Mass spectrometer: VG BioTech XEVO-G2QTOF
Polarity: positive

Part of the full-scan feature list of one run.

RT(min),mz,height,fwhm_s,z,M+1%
5.18,608.282,1.1e3,2,-,-
5.18,577.305,7.3e2,2,1,42
5.18,469.255,1.1e3,2,-,-
5.18,173.133,5.8e2,3,-,-
5.18,551.228,7.6e2,2,-,-
5.18,303.233,8.6e2,1,-,-
5.18,587.239,1.2e3,3,-,-
5.19,576.299,1.7e3,4,1,43
5.19,574.277,7.8e2,1,-,-
5.19,175.147,6.3e2,4,-,-
5.19,1023.536,6.1e2,3,-,-
5.19,624.295,7.1e2,1,-,-
5.19,433.234,6.8e2,4,1,29
5.20,399.148,1.0e3,3,-,-
5.20,327.232,8.0e2,3,-,-
5.20,195.065,7.5e2,4,-,-
5.20,531.215,6.0e2,1,-,-
5.20,451.249,1.2e3,5,-,-
5.20,554.255,7.0e2,1,-,-
5.20,1187.477,6.4e2,1,-,-
5.20,469.258,1.5e3,5,-,-
5.20,505.285,9.1e2,1,-,-
5.20,1205.485,6.4e2,3,1,65
5.20,425.302,8.5e2,2,-,-
5.20,531.204,5.8e2,2,-,-
5.22,287.240,9.7e2,2,-,-
5.22,233.190,7.2e2,4,-,-
5.23,339.107,1.5e3,4,-,-
5.23,405.280,1.2e3,3,-,-
5.23,487.268,7.9e2,4,-,-
5.23,325.114,6.6e2,4,-,-
5.23,305.248,1.5e3,6,-,-
5.23,285.220,8.8e2,1,-,-
5.23,424.295,6.7e2,3,-,-
5.23,606.271,6.4e2,1,1,50
5.23,1210.512,9.3e2,1,-,-
5.23,483.310,8.2e2,2,1,34
5.23,1130.564,7.5e2,2,-,-
5.23,1210.542,1.6e3,1,-,-
5.23,405.271,8.0e2,3,-,-
5.23,442.266,6.6e2,1,-,-
5.24,624.284,8.3e2,1,-,-
5.24,265.162,6.3e2,1,-,-
5.24,1054.490,5.9e2,1,-,-
5.24,1192.527,6.6e2,2,-,-
5.24,1034.525,1.2e3,1,1,41
5.24,1211.533,9.0e2,1,-,-
5.24,1130.593,5.8e2,1,-,-
5.24,285.224,7.1e2,1,-,-
5.24,1124.571,6.7e2,1,-,-
5.24,1054.518,6.3e2,2,1,40
5.24,574.276,6.2e2,1,1,44
5.24,1213.550,1.5e3,2,1,56
5.24,1197.611,9.0e2,1,1,55
5.24,1111.565,6.9e2,1,-,-
5.24,1195.591,5.9e2,2,-,-
5.24,1212.607,1.0e3,1,-,-
5.24,1214.044,9.5e2,2,2,90
5.24,1114.566,8.6e2,1,-,-
5.24,1212.539,7.2e2,2,-,-
5.24,1170.561,7.0e2,1,-,-
5.24,1197.627,6.1e2,1,-,-
5.24,1034.504,5.7e2,1,-,-
5.24,1034.543,5.7e2,2,-,-
5.25,578.316,7.9e2,2,-,-
5.25,1114.547,7.9e2,2,1,32
5.25,1196.606,1.3e3,2,-,-
5.25,1194.537,8.1e2,1,1,24
5.25,1111.585,7.5e2,1,-,-
5.25,593.269,6.9e2,1,-,-
5.25,441.303,9.7e2,2,1,36
5.25,874.336,5.7e2,1,-,-
5.25,1110.545,1.3e3,3,-,-
5.25,1114.582,9.5e2,1,-,-
5.25,277.632,7.3e2,2,-,-
5.25,487.267,6.8e2,1,-,-
5.26,1170.581,8.7e2,1,-,-
5.26,302.189,7.4e2,1,-,-
5.26,874.360,6.8e2,1,-,-
5.26,404.188,1.5e3,3,-,-
5.26,1197.594,1.0e3,1,-,-
5.26,1110.508,5.7e2,1,-,-
5.26,1056.515,1.0e3,2,-,-
5.26,1040.491,8.4e2,1,-,-
5.26,1213.044,8.1e2,2,-,-
5.27,1032.538,8.3e2,0,-,-
5.27,624.293,7.4e2,2,-,-
5.27,265.158,7.9e2,4,-,-
5.27,397.188,6.3e2,1,-,-
5.28,1208.507,1.4e3,2,1,76
5.28,794.348,1.1e3,1,-,-
5.28,344.149,1.1e3,2,-,-
5.28,547.255,9.6e2,2,1,27
5.28,415.199,8.5e2,2,-,-
5.28,467.235,7.5e2,1,-,-
5.28,235.170,9.6e2,3,-,-
5.28,321.243,6.9e2,4,-,-
5.28,1128.546,5.9e2,1,1,61
5.28,319.226,7.9e2,2,-,-
5.28,269.222,6.5e2,2,-,-
5.28,569.300,5.7e2,3,-,-
5.28,709.306,7.4e2,2,-,-
5.28,314.137,6.7e2,2,-,-
5.28,303.232,1.6e3,4,-,-
5.28,567.225,1.5e3,3,-,-
5.28,423.293,8.3e2,1,-,-
5.28,424.204,8.1e2,1,-,-
5.28,221.191,8.0e2,4,-,-
5.28,795.352,6.3e2,2,-,-
5.28,415.195,5.7e2,1,-,-
5.29,287.237,1.0e3,5,-,-
5.29,441.304,8.7e2,1,-,-
5.29,552.293,7.1e2,1,-,-
5.29,1203.468,7.0e2,1,-,-
5.29,1105.502,6.1e2,1,-,-
5.29,585.217,1.5e3,2,-,-
5.29,1202.448,1.5e3,1,-,-
5.29,285.191,6.4e2,1,-,-
5.29,551.286,2.0e3,3,-,-
5.29,794.356,1.3e3,2,-,-
5.29,173.132,6.7e2,5,-,-
5.29,215.182,6.6e2,1,-,-
5.29,551.238,6.6e2,1,-,-
5.29,533.270,5.9e2,2,-,-
5.29,1165.433,5.8e2,1,1,38
5.30,469.252,1.2e3,4,-,-
5.30,299.164,8.6e2,2,-,-
5.30,566.212,8.1e2,2,-,-
5.30,1103.479,7.1e2,0,-,-
5.30,1121.490,8.1e2,1,-,-
5.30,569.246,7.8e2,1,-,-
5.30,407.293,6.4e2,1,-,-
5.30,549.209,6.1e2,2,-,-
5.30,147.117,6.6e2,3,-,-
5.30,453.258,1.4e3,1,-,-
5.30,1085.478,6.3e2,1,-,-
5.31,1202.460,1.1e3,1,-,-
5.31,319.228,9.0e2,1,-,-
5.31,1169.464,8.8e2,2,1,63
5.31,441.302,8.0e2,1,-,-
5.31,1053.483,7.7e2,2,1,56
5.31,548.201,6.5e2,3,-,-
5.31,483.230,1.3e3,1,-,-
5.31,487.263,9.2e2,2,-,-
5.31,1107.516,7.4e2,3,-,-
5.31,433.237,5.9e2,1,-,-
5.31,569.246,1.3e3,1,-,-
5.31,1071.502,9.2e2,2,-,-
5.31,1202.488,6.0e2,1,-,-
5.31,451.239,6.0e2,2,-,-
5.32,435.253,2.0e3,3,-,-
5.32,443.317,1.6e3,2,1,25
5.32,285.185,1.4e3,4,-,-
5.32,239.177,8.7e2,3,-,-
5.32,219.174,7.3e2,4,-,-
5.32,827.446,7.2e2,2,1,48
5.32,1187.477,1.9e3,2,1,65
5.32,215.179,1.1e3,3,-,-
5.32,533.221,1.2e3,3,-,-
5.32,1151.548,1.2e3,2,-,-
5.32,454.267,7.2e2,3,-,-
5.32,285.221,1.5e3,6,1,19
5.32,407.292,1.0e3,1,-,-
5.32,257.190,6.6e2,2,-,-
5.32,267.174,1.3e3,4,1,23
5.32,311.200,1.1e3,3,-,-
5.32,267.211,7.3e2,1,-,-
5.33,1090.509,1.9e3,2,-,-
5.33,989.498,8.2e2,2,-,-
5.33,794.356,7.7e2,1,-,-
5.33,569.241,1.3e3,3,1,38
5.33,490.291,8.4e2,1,-,-
5.33,407.253,6.2e2,1,-,-
5.33,436.257,6.2e2,2,-,-
5.33,187.097,1.3e3,4,-,-
5.33,365.141,6.4e2,3,-,-
5.33,827.435,6.0e2,1,1,50
5.33,1091.506,6.4e2,3,-,-
5.33,265.159,1.5e3,3,-,-
5.33,443.281,1.4e3,3,1,20
5.33,592.284,6.2e2,1,-,-
5.34,139.075,2.0e3,3,-,-
5.34,151.075,1.1e3,5,-,-
5.34,233.190,9.1e2,5,-,-
5.34,450.242,7.5e2,1,-,-
5.34,551.224,7.0e2,1,-,-
5.34,185.081,1.8e3,2,1,19
5.34,548.320,9.7e2,2,-,-
5.34,167.070,9.0e2,2,-,-
5.34,888.366,9.5e2,2,-,-
5.34,551.279,8.9e2,1,-,-
5.34,1151.541,7.2e2,0,-,-
5.34,457.294,1.1e3,2,-,-
5.34,409.164,7.5e2,1,-,-
5.34,1071.488,5.7e2,2,-,-
5.35,439.285,1.7e3,3,-,-
5.35,585.240,1.0e3,1,-,-
5.35,421.271,1.3e3,2,-,-
5.35,719.322,1.3e3,3,-,-
5.35,551.234,1.1e3,2,-,-
